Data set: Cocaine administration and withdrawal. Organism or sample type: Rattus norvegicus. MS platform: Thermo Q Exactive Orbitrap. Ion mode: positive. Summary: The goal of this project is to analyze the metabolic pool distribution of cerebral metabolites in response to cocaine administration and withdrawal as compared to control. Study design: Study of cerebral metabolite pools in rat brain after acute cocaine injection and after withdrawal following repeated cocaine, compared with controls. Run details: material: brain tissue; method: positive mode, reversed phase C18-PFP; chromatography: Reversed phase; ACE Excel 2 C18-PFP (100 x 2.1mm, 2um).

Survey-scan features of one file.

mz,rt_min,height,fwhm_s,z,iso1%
448.8,3.45,1.5e5,3,-,-
181.2,3.46,7.6e6,3,-,-
198.0,3.46,7.4e6,3,-,-
180.3,3.46,1.3e6,3,-,-
360.7,3.46,8.2e5,2,1,40
203.1,3.46,5.4e5,3,-,-
377.7,3.46,4.5e5,2,-,-
135.2,3.46,3.3e5,4,-,-
382.9,3.46,2.4e5,3,-,-
594.9,3.46,2.2e5,3,-,-
596.9,3.46,1.9e5,3,-,-
595.9,3.46,1.7e5,3,-,-
270.1,3.46,1.2e5,3,-,-
383.9,3.46,1.2e5,2,1,28
737.6,3.46,3.1e5,3,1,21
766.8,3.46,1.8e5,3,-,-
594.0,3.46,1.7e5,3,-,-
238.1,3.47,1.3e5,3,1,25
448.1,3.47,1.2e5,2,-,-
445.9,3.47,1.2e5,4,-,-
357.3,3.52,3.0e5,2,1,25
389.3,3.52,1.4e5,2,-,-
96.8,3.53,2.1e6,93,1,4
186.1,3.53,2.0e5,85,-,-
828.8,3.58,1.3e5,2,-,-
853.0,3.58,1.3e5,3,1,29
379.3,3.58,2.8e5,2,-,-
95.6,3.59,2.0e5,7,-,-
817.7,3.61,1.6e5,3,-,-
401.3,3.65,2.7e5,2,-,-
280.3,3.65,2.0e5,2,1,22
401.9,3.65,1.2e5,2,-,-
901.8,3.66,2.0e5,3,-,-
168.1,3.68,2.6e5,3,-,-
150.2,3.69,5.3e6,3,-,-
151.2,3.69,1.3e6,2,1,13
166.9,3.69,6.4e5,2,-,-
299.0,3.69,5.5e5,2,-,-
181.9,3.69,5.0e5,3,-,-
300.0,3.69,3.0e5,2,1,23
298.2,3.69,2.0e5,2,-,-
172.1,3.69,1.7e5,2,-,-
183.0,3.69,1.5e5,4,-,-
423.3,3.71,3.3e5,2,1,24
96.0,3.72,2.7e5,9,-,-
180.1,3.73,5.6e5,3,-,-
163.2,3.73,1.9e5,3,-,-
445.3,3.76,2.8e5,2,-,-
243.1,3.78,3.3e5,2,1,19
171.2,3.78,1.9e6,3,1,13
341.0,3.78,1.6e5,2,1,26
467.5,3.81,3.1e5,2,1,10
96.0,3.81,3.0e5,8,-,-
334.2,3.84,1.2e5,3,1,32
352.2,3.84,1.2e5,3,1,24
319.0,3.85,6.6e5,3,-,-
603.0,3.85,4.7e5,2,-,-
301.2,3.85,4.2e5,3,-,-
320.0,3.85,4.2e5,3,1,29
604.0,3.85,4.0e5,2,1,51
302.2,3.85,3.6e5,3,1,33
324.3,3.85,1.2e5,3,-,-
318.2,3.86,3.2e5,2,-,-
489.4,3.86,3.2e5,2,-,-
300.3,3.86,1.3e5,3,-,-
195.9,3.87,2.7e5,45,-,-
972.6,3.89,1.2e5,3,1,41
147.1,3.89,1.2e5,7,-,-
511.3,3.91,2.4e5,2,1,45
212.1,3.91,1.7e5,3,-,-
306.2,3.91,1.2e5,4,1,19
533.5,3.94,2.5e5,3,1,10
220.0,3.94,1.8e5,2,1,22
533.2,3.95,1.2e5,2,-,-
366.3,3.98,6.5e5,2,1,23
555.3,3.99,1.3e5,2,-,-
768.6,4.00,2.2e5,3,1,9
774.0,4.00,1.8e5,2,-,-
95.5,4.01,1.7e5,16,-,-
577.4,4.02,2.2e5,2,-,-
957.5,4.03,1.9e5,2,-,-
599.5,4.06,2.0e5,2,1,15
139.2,4.08,3.1e5,3,1,13
195.2,4.08,2.0e5,4,-,-
213.1,4.08,1.4e5,3,-,-
211.4,4.08,1.4e5,2,-,-
212.1,4.08,3.7e5,3,-,-
621.5,4.08,1.7e5,2,1,18
846.6,4.10,1.7e5,3,1,20
840.7,4.10,1.4e5,3,1,47
846.1,4.11,1.3e5,2,-,-
908.5,4.11,1.7e5,3,1,46
435.1,4.11,1.2e5,2,-,-
449.8,4.14,1.9e5,2,-,-
811.4,4.16,1.4e5,2,1,49
464.5,4.17,1.4e5,3,-,-
939.5,4.18,2.2e5,2,1,33
938.8,4.18,1.4e5,3,-,-
928.4,4.19,1.2e5,3,-,-
864.7,4.19,1.4e5,3,1,36
932.5,4.20,2.7e5,3,1,77
479.2,4.20,1.7e5,3,1,13
869.8,4.20,1.6e5,3,-,-
870.7,4.20,1.6e5,3,-,-
933.3,4.21,1.6e5,3,-,-
493.9,4.22,2.1e5,2,-,-
508.5,4.25,1.8e5,2,-,-
917.0,4.26,1.8e5,4,1,34
95.7,4.27,3.0e5,7,-,-
977.8,4.27,7.9e5,2,1,24
966.4,4.27,3.3e5,3,1,44
198.1,4.27,1.9e5,3,-,-
985.1,4.27,1.4e5,3,1,56
984.1,4.27,1.2e5,4,-,-
972.1,4.28,5.4e5,3,1,49
976.8,4.28,1.3e5,2,-,-
538.2,4.29,1.7e5,3,1,34
538.0,4.30,1.5e5,2,-,-
552.5,4.31,2.0e5,2,-,-
567.2,4.33,1.9e5,2,-,-
914.6,4.37,3.4e5,2,1,52
596.6,4.37,1.9e5,1,-,-
922.3,4.37,1.7e5,3,1,42
987.8,4.37,1.5e5,2,1,59
920.1,4.38,3.5e5,3,1,55
908.9,4.38,2.4e5,3,-,-
977.2,4.38,1.8e5,1,-,-
930.0,4.38,1.5e5,3,-,-
611.2,4.39,1.2e5,2,-,-
982.3,4.42,3.4e5,2,1,34
95.4,4.42,1.3e5,12,-,-
640.6,4.42,1.2e5,2,-,-
982.0,4.43,1.7e5,3,1,44
976.5,4.43,1.3e5,5,-,-
96.0,4.44,3.3e5,5,-,-
797.9,4.46,1.5e5,2,1,25
803.4,4.46,1.2e5,3,-,-
242.0,4.47,1.8e6,2,1,14
225.2,4.47,7.5e5,2,-,-
256.8,4.47,2.5e5,2,-,-
803.8,4.47,1.4e5,3,-,-
256.0,4.48,1.3e5,3,-,-
226.1,4.48,8.8e5,2,-,-
227.1,4.48,3.0e5,3,1,19
209.2,4.48,2.9e5,2,-,-
208.3,4.48,1.2e5,3,-,-
199.2,4.49,3.4e5,2,1,16
408.3,4.56,1.9e5,3,1,33
223.0,4.60,1.3e5,2,1,26
95.9,4.60,4.6e5,2,-,-
256.0,4.69,4.9e5,2,1,16
239.2,4.69,1.8e5,2,-,-
158.2,4.71,5.5e5,2,1,13
396.0,4.73,2.3e5,2,1,20
279.2,4.76,2.5e5,2,1,16
244.2,4.76,1.3e5,2,1,25
988.3,4.81,1.8e5,3,1,36
946.5,4.82,1.6e5,3,-,-
881.3,4.82,1.5e5,1,1,32
997.7,4.82,1.4e5,3,-,-
953.0,4.82,1.2e5,4,-,-
968.8,4.82,1.2e5,3,-,-
976.7,4.82,1.2e5,2,-,-
225.3,4.84,4.2e5,2,1,14
95.3,4.89,1.4e5,6,-,-
374.8,4.90,1.5e5,3,1,38
405.8,4.90,1.2e5,3,1,32
209.2,4.94,5.0e5,2,1,19
468.1,4.97,3.3e5,2,1,27
96.1,5.02,2.0e5,3,-,-
217.0,5.05,1.3e5,3,-,-
306.2,5.05,5.6e6,3,1,17
289.1,5.05,8.4e5,2,1,21
311.3,5.05,5.0e5,3,1,22
145.2,5.05,1.4e5,14,-,-
196.8,5.08,1.3e5,22,-,-
540.1,5.09,2.7e5,2,1,37
341.9,5.09,2.5e5,2,1,22
246.1,5.11,2.1e5,3,1,22
229.2,5.11,1.2e5,3,-,-
198.2,5.12,1.3e5,17,-,-
260.1,5.12,1.2e5,3,1,27
324.4,5.14,1.2e6,2,1,22
323.5,5.14,2.2e5,2,-,-
346.3,5.14,1.4e5,3,-,-
332.1,5.16,3.3e5,2,1,23
337.3,5.16,2.1e5,2,1,29
90.1,5.17,5.1e5,113,-,-
164.9,5.17,1.4e5,25,-,-
426.2,5.17,1.6e5,2,1,37
378.2,5.23,1.2e7,2,1,21
361.1,5.23,3.3e6,2,1,17
383.4,5.23,1.4e6,2,1,19
313.1,5.23,1.3e5,2,-,-
329.9,5.24,3.1e5,3,1,20
279.1,5.25,3.6e5,3,1,18
198.9,5.25,2.6e5,26,-,-
334.1,5.25,2.3e5,2,-,-
272.0,5.25,1.3e5,2,-,-
339.3,5.25,1.3e5,2,-,-
87.1,5.29,4.7e5,24,-,-
102.2,5.29,4.3e5,7,1,9
96.2,5.29,1.9e5,5,-,-
206.2,5.32,1.2e5,3,-,-
290.1,5.33,1.4e5,3,1,27
450.2,5.36,1.9e7,2,1,22
433.1,5.36,4.6e6,2,1,24
455.4,5.36,3.6e6,2,1,27
432.5,5.36,4.9e5,4,-,-
522.1,5.36,2.4e5,3,1,35
492.0,5.36,2.3e5,3,1,37
533.6,5.36,2.1e5,2,-,-
236.4,5.36,1.3e5,2,-,-
254.2,5.36,1.2e5,2,-,-
502.3,5.44,1.4e5,2,1,36
394.3,5.44,1.7e5,2,1,34
281.2,5.45,1.7e5,2,-,-
522.3,5.46,1.3e7,2,1,26
505.2,5.46,3.0e6,2,1,24
527.5,5.46,2.8e6,2,1,33
564.1,5.46,1.9e5,3,1,38
504.6,5.46,3.1e5,4,-,-
594.1,5.46,1.3e5,2,1,49
370.2,5.47,2.7e5,2,1,18
346.2,5.51,1.4e5,2,1,30
396.1,5.53,3.2e5,2,1,28
401.3,5.53,1.5e5,3,1,23
594.3,5.54,1.2e7,2,1,30
599.5,5.54,2.5e6,2,1,34
577.2,5.54,1.7e6,2,1,37
480.3,5.54,2.2e5,2,1,26
636.2,5.54,1.5e5,3,1,44
372.2,5.56,3.3e5,2,1,21
377.4,5.56,1.2e5,2,-,-
671.6,5.63,1.5e6,2,1,41
649.3,5.63,6.6e5,2,1,42
666.3,5.64,5.3e6,2,1,37
353.4,5.64,1.2e5,3,-,-
348.2,5.64,1.5e5,3,1,25
374.1,5.68,5.5e5,2,1,23
379.4,5.68,1.7e5,3,1,23
738.4,5.72,1.2e6,2,1,40
743.7,5.72,1.8e5,2,1,49
380.8,5.72,1.6e5,2,-,-
378.3,5.73,2.5e5,3,-,-
721.3,5.73,1.6e5,2,1,43
665.5,5.80,2.6e5,9,-,-
161.0,5.80,1.9e5,29,-,-
874.5,5.80,1.3e5,21,-,-
414.4,5.82,1.3e5,2,1,15
810.4,5.83,2.6e5,2,1,53
167.1,5.83,1.2e5,21,-,-
872.5,5.85,6.2e5,21,1,61
369.4,5.85,5.7e5,4,1,36
391.1,5.85,1.8e5,3,1,29
381.4,5.86,1.4e5,3,1,31
376.2,5.86,4.9e5,3,1,24
388.1,5.86,1.9e5,3,1,26
417.4,5.93,5.6e5,4,-,-
805.3,5.94,1.5e7,3,-,-
395.2,5.94,1.0e7,3,1,21
811.0,5.94,9.8e6,3,1,42
810.2,5.94,2.0e6,4,-,-
455.1,5.94,1.6e5,4,-,-
802.1,5.94,1.4e5,4,-,-
412.8,5.94,1.2e5,4,-,-
806.9,5.94,3.5e6,3,1,32
619.3,5.94,1.6e5,3,-,-
620.4,5.95,4.6e5,3,1,46
802.7,5.96,1.9e5,2,-,-
826.3,5.96,1.7e5,4,1,56
815.0,5.96,1.3e5,3,1,43
411.6,5.96,1.4e6,4,-,-
454.0,5.96,4.2e5,5,-,-
495.9,5.96,1.6e5,3,1,41
418.5,5.96,1.5e5,6,1,21
623.6,5.97,1.3e5,3,-,-
328.7,6.01,5.6e5,4,1,35
204.8,6.02,1.1e6,4,-,-
173.0,6.02,9.7e5,4,-,-
174.9,6.02,6.4e5,4,1,22
326.7,6.02,4.8e5,4,-,-
330.8,6.02,4.6e5,4,1,27
208.7,6.02,3.9e5,4,-,-
177.0,6.02,3.3e5,4,-,-
207.9,6.02,2.2e5,4,-,-
332.8,6.02,1.9e5,4,-,-
200.9,6.02,1.5e5,9,-,-
282.6,6.02,2.7e5,4,-,-
204.1,6.02,2.6e5,3,-,-
256.8,6.02,2.1e5,4,1,15
268.7,6.02,1.7e5,16,1,13
328.1,6.02,1.4e5,5,-,-
161.0,6.03,2.0e5,3,-,-
206.7,6.03,7.1e5,4,-,-
198.8,6.03,4.2e5,20,-,-
369.3,6.08,2.9e5,17,-,-
872.5,6.08,5.4e5,16,1,57
666.2,6.16,1.3e6,13,1,45
665.5,6.20,3.2e5,11,-,-
186.9,6.23,2.8e5,8,-,-
206.6,6.25,2.3e5,2,-,-
181.0,6.26,6.6e5,6,-,-
139.1,6.26,2.9e5,5,-,-
175.0,6.26,1.7e5,3,-,-
153.1,6.26,1.6e5,6,-,-
208.7,6.26,1.3e5,2,-,-
90.2,6.27,2.2e5,8,-,-
198.0,6.27,1.3e5,9,-,-
182.0,6.28,3.7e5,5,-,-
96.0,6.28,2.2e5,3,-,-
125.1,6.28,2.0e5,6,1,10
180.3,6.28,1.9e5,27,-,-
195.8,6.30,1.9e6,9,1,16
194.0,6.30,1.4e5,12,-,-
96.8,6.32,1.4e6,14,-,-
164.2,6.32,1.4e5,24,-,-
96.0,6.35,1.4e5,5,-,-
165.0,6.40,2.5e5,22,-,-
209.8,6.65,2.2e5,32,-,-
